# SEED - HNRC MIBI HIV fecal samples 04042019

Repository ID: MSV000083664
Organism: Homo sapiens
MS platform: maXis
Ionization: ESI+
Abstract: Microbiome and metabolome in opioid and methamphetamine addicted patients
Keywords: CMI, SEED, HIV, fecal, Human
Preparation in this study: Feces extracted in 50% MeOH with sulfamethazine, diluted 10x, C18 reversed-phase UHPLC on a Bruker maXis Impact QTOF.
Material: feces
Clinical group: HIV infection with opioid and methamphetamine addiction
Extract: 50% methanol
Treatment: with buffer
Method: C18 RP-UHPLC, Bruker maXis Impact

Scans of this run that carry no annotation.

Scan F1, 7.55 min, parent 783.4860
115.0774:25 116.0843:7 177.1171:7 278.2180:8 780.5447:8 783.4859:999

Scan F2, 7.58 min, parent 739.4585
115.0770:7 147.0837:6 736.4978:7 739.4602:999

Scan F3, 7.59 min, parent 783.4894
713.4430:18 780.4341:17 783.4850:999

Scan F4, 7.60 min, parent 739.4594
115.0762:16 233.1900:7 739.4595:999

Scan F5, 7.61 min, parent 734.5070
115.0774:999 149.0977:57 233.1935:209 277.2157:325 278.2215:86 308.0927:69 734.5036:419

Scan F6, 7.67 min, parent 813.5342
133.0890:5 184.0748:7 810.5739:12 813.5337:999

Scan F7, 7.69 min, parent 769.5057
133.0870:8 766.5547:12 769.5069:999

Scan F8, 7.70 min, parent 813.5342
184.0737:17 809.5625:12 810.5663:17 811.5604:12 813.5324:999

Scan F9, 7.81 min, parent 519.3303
519.2629:104 519.3302:999

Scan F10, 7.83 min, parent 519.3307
128.9547:28 407.1978:23 519.3275:999

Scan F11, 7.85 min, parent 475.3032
251.0488:177 252.0515:64 307.1118:184 308.1112:26 363.1752:134 364.1768:32 475.3041:999

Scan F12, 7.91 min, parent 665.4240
129.0930:20 233.1888:25 361.2511:18 665.4257:999

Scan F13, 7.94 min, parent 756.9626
89.0610:59 712.9355:29 754.4753:57 755.4551:36 756.9633:999

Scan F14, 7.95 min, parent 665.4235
128.9564:46 133.0862:49 277.2157:55 321.2444:48 325.2133:61 361.2316:64 663.4399:63 665.4263:999

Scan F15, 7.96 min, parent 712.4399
89.0611:31 115.0799:19 133.0872:51 177.1130:18 709.4543:50 710.4567:38 712.4365:999

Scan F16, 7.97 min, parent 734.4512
89.0631:31 133.0868:103 165.0955:46 177.0908:55 308.0930:32 690.4355:46 690.9299:40 731.9415:33 734.4476:999

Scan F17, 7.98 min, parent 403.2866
293.1353:257 337.2044:517 400.3953:438 401.3993:244 403.2823:999

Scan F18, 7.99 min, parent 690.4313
89.0612:19 133.0873:33 177.0932:21 177.1136:16 232.1297:14 687.9092:15 690.4282:999

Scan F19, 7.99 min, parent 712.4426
89.0626:25 177.1099:23 278.2223:29 305.1664:23 668.4114:42 668.9157:24 669.4175:23 712.4418:999

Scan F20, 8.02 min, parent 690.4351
128.9574:28 133.0906:53 646.3993:29 646.9160:49 687.9335:31 690.4357:999

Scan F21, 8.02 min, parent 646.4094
89.0627:20 133.0876:27 177.0928:15 239.1095:21 643.3933:15 644.0184:21 646.4077:999

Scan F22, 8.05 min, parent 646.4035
133.0872:31 221.1230:16 233.1960:19 239.1093:16 261.1377:15 277.2206:16 519.2686:23 643.3832:15 644.0141:25 646.4020:999

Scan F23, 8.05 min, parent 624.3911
393.9756:24 455.9926:25 475.9987:25 477.9947:45 540.0110:114 558.0230:38 622.0340:999 624.3899:65

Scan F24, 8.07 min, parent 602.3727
89.0584:17 325.2186:13 600.3630:14 602.3705:999

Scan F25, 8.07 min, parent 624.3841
393.9720:23 455.9887:25 475.9938:24 477.9883:51 540.0073:123 558.0181:39 622.0291:999 624.3849:49

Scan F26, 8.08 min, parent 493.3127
80.9492:48 198.8630:34 363.1758:41 490.3239:137 490.3839:45 491.3217:47 491.3787:42 493.3145:999

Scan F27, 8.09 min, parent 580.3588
89.0605:24 128.9546:28 577.3754:59 578.3784:35 580.3586:999

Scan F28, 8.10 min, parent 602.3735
80.9506:26 128.9556:33 133.0880:30 602.3724:999

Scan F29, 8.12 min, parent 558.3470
133.0876:24 558.3447:999

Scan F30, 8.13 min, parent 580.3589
580.3605:999 580.8582:698
